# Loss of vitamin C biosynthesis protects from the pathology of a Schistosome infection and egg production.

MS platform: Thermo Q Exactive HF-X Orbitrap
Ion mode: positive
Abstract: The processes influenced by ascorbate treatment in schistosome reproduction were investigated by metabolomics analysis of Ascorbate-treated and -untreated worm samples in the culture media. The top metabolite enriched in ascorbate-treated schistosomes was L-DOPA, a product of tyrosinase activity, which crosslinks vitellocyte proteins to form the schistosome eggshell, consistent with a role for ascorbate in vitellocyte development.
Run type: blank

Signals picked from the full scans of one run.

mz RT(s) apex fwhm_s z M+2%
110.071 520 1.7e6 12 - -
118.086 524 1.3e7 6 - -
74.096 525 1.8e6 17 - -
88.076 526 2.0e6 6 - -
118.086 530 1.9e7 6 1 -
122.081 530 1.6e7 6 1 3
83.060 530 5.1e6 6 - -
171.112 530 2.4e6 14 - -
118.086 532 1.6e7 10 1 -
122.081 532 1.2e7 15 1 3
74.096 535 2.2e6 12 1 -
95.060 539 4.0e6 6 - -
118.086 545 1.4e7 5 - -
95.060 546 4.5e6 7 - -
118.086 551 1.8e7 8 - -
156.077 551 1.3e7 26 - -
83.060 551 5.1e6 19 - -
110.071 551 3.2e6 10 - -
118.086 553 1.5e7 7 - -
122.081 553 9.8e6 7 - -
171.149 553 1.4e6 30 - -
136.061 553 9.7e5 153 - -
104.070 554 2.6e6 56 - -
118.086 555 1.6e7 15 - -
95.060 558 5.5e6 10 - -
74.096 559 1.8e6 5 - -
156.077 562 1.4e7 42 - -
122.081 562 1.2e7 12 - -
95.060 562 5.2e6 8 - -
110.071 562 3.2e6 9 - -
88.076 562 2.7e6 10 - -
112.087 562 2.6e6 7 - -
122.081 566 1.1e7 9 - -
88.076 566 2.6e6 8 - -
110.071 567 3.4e6 17 1 -
122.081 568 9.4e6 5 - -
118.086 569 1.3e7 8 - -
83.060 570 3.8e6 7 - -
171.149 571 1.5e6 46 - -
118.086 574 1.7e7 13 - -
122.081 574 1.1e7 3 - -
95.060 574 5.8e6 10 - -
83.060 574 4.3e6 17 - -
112.087 574 3.2e6 19 1 -
88.076 574 2.9e6 30 - -
122.081 576 1.0e7 9 - -
95.060 578 4.1e6 7 - -
118.086 585 1.3e7 3 - -
118.086 590 1.5e7 6 - -
122.081 592 1.1e7 17 - -
74.096 592 2.0e6 22 - -
118.086 595 1.5e7 8 - -
118.086 598 1.6e7 7 - -
122.081 598 9.0e6 9 - -
156.077 602 1.3e7 12 - -
76.076 606 2.5e6 10 1 -
118.086 607 1.4e7 5 - -
95.060 609 5.6e6 28 - -
83.060 609 3.8e6 21 - -
110.071 609 3.0e6 15 - -
112.087 609 2.8e6 26 - -
88.076 609 2.6e6 14 - -
74.096 609 1.8e6 5 - -
118.086 610 1.5e7 5 - -
122.081 610 1.0e7 6 - -
118.086 612 1.4e7 5 - -
76.076 613 2.1e6 13 - -
104.070 613 2.1e6 17 - -
156.077 616 1.4e7 19 - -
122.081 616 1.1e7 7 - -
110.071 616 3.2e6 13 - -
88.076 616 2.5e6 5 - -
74.096 616 1.9e6 6 - -
122.081 621 9.0e6 5 - -
112.087 623 2.5e6 13 - -
203.150 624 1.2e6 12 1 4
83.060 625 2.9e6 10 - -
118.086 628 1.5e7 8 - -
74.096 628 2.1e6 13 - -
293.098 629 8.0e6 6 1 -
142.938 631 1.0e6 8 - -
118.086 633 1.7e7 9 - -
112.087 633 3.0e6 12 - -
88.076 633 3.0e6 14 - -
104.070 633 2.6e6 15 - -
315.079 633 1.0e6 10 1 -
83.060 634 3.9e6 12 - -
118.086 638 1.0e7 5 - -
171.149 642 1.5e6 79 - -
95.060 643 3.7e6 7 - -
118.086 646 1.5e7 6 - -
95.060 646 5.1e6 19 - -
254.161 646 3.6e6 35 - -
112.087 646 2.9e6 9 - -
83.060 647 3.5e6 17 - -
118.086 648 1.3e7 5 - -
112.087 654 2.3e6 6 - -
122.081 658 8.3e6 8 - -
95.060 658 4.9e6 21 - -
74.096 658 2.0e6 13 - -
122.081 661 9.5e6 6 - -
104.070 661 2.0e6 35 - -
133.097 662 1.1e6 14 1 -
116.070 664 1.5e6 30 1 3
118.086 671 1.5e7 6 - -
122.081 671 8.8e6 6 - -
95.060 671 5.0e6 12 - -
83.060 671 3.2e6 9 - -
74.096 671 2.2e6 24 - -
88.076 672 2.4e6 6 - -
88.076 679 2.3e6 6 - -
83.060 682 2.6e6 12 - -
171.149 682 1.4e6 7 - -
118.086 683 1.3e7 6 - -
122.081 689 7.8e6 5 - -
88.076 689 2.6e6 9 - -
118.086 691 1.4e7 5 - -
104.070 692 2.2e6 35 - -
118.086 694 1.6e7 6 - -
122.081 694 9.2e6 6 - -
83.060 694 3.2e6 9 - -
74.096 694 2.1e6 14 - -
156.077 697 1.0e7 8 - -
95.060 697 6.4e6 12 - -
83.060 697 3.4e6 17 - -
171.149 698 1.5e6 50 - -
122.081 700 7.3e6 7 - -
156.077 713 9.7e6 36 - -
95.060 713 6.6e6 17 - -
88.076 713 2.9e6 26 - -
110.071 713 2.0e6 13 - -
84.081 722 2.4e6 5 - -
110.071 725 1.6e6 27 - -
84.081 726 5.6e6 6 - -
130.086 727 6.9e6 5 - -
212.095 730 2.7e7 61 1 2
147.113 730 2.5e7 10 1 -
130.086 730 8.9e6 10 1 -
84.081 730 6.3e6 8 1 -
104.070 730 2.0e6 9 - -
74.096 733 2.1e6 60 - -
84.081 734 5.6e6 9 1 -
147.113 735 2.0e7 15 - -
122.081 735 9.5e6 8 1 -
118.086 737 1.8e7 6 - -
122.081 737 1.3e7 10 1 -
156.077 737 9.6e6 10 - -
95.060 737 6.8e6 27 - -
83.060 737 3.2e6 40 - -
104.070 737 2.2e6 5 - -
156.076 749 4.7e6 20 - -
116.070 749 1.4e6 22 - -
118.086 750 1.3e7 6 - -
175.119 756 1.0e8 17 1 -
122.081 765 9.7e6 7 - -
95.060 765 7.0e6 23 - -
118.086 768 1.8e7 15 - -
112.087 768 4.0e6 80 1 -
83.060 768 3.1e6 9 - -
104.070 768 2.0e6 36 - -
88.076 770 2.8e6 23 - -
83.060 775 2.4e6 17 - -
171.112 777 1.7e6 7 - -
118.086 778 1.7e7 10 - -
122.081 778 1.3e7 8 - -
156.077 778 5.9e6 23 - -
95.060 779 7.2e6 19 - -
171.149 785 1.3e6 96 - -
118.086 792 1.5e7 10 - -
156.077 793 5.2e6 5 - -
83.060 793 2.8e6 12 - -
88.076 793 2.7e6 17 - -
118.086 794 1.9e7 5 - -
122.081 794 1.3e7 13 - -
95.060 794 6.6e6 8 - -
104.070 794 2.1e6 20 - -
171.112 794 1.5e6 20 - -
83.060 795 2.4e6 5 - -
156.077 796 3.3e6 5 - -
118.086 801 1.3e7 8 - -
95.060 801 5.7e6 12 - -
156.077 802 3.7e6 10 - -
122.081 803 9.5e6 5 - -
95.060 803 5.4e6 6 - -
83.060 803 2.5e6 7 - -
112.087 808 3.0e6 6 - -
74.096 808 2.0e6 12 - -
118.086 809 1.4e7 8 - -
104.070 810 1.9e6 26 - -
118.086 822 1.6e7 7 - -
122.081 822 1.4e7 6 - -
95.060 823 6.7e6 29 - -
118.086 824 1.4e7 10 - -
88.076 824 2.7e6 17 - -
118.086 832 1.3e7 5 - -
122.081 832 1.1e7 5 - -
171.149 835 1.2e6 10 - -
118.086 840 1.5e7 17 - -
122.081 840 1.1e7 9 - -
95.060 841 6.0e6 22 - -
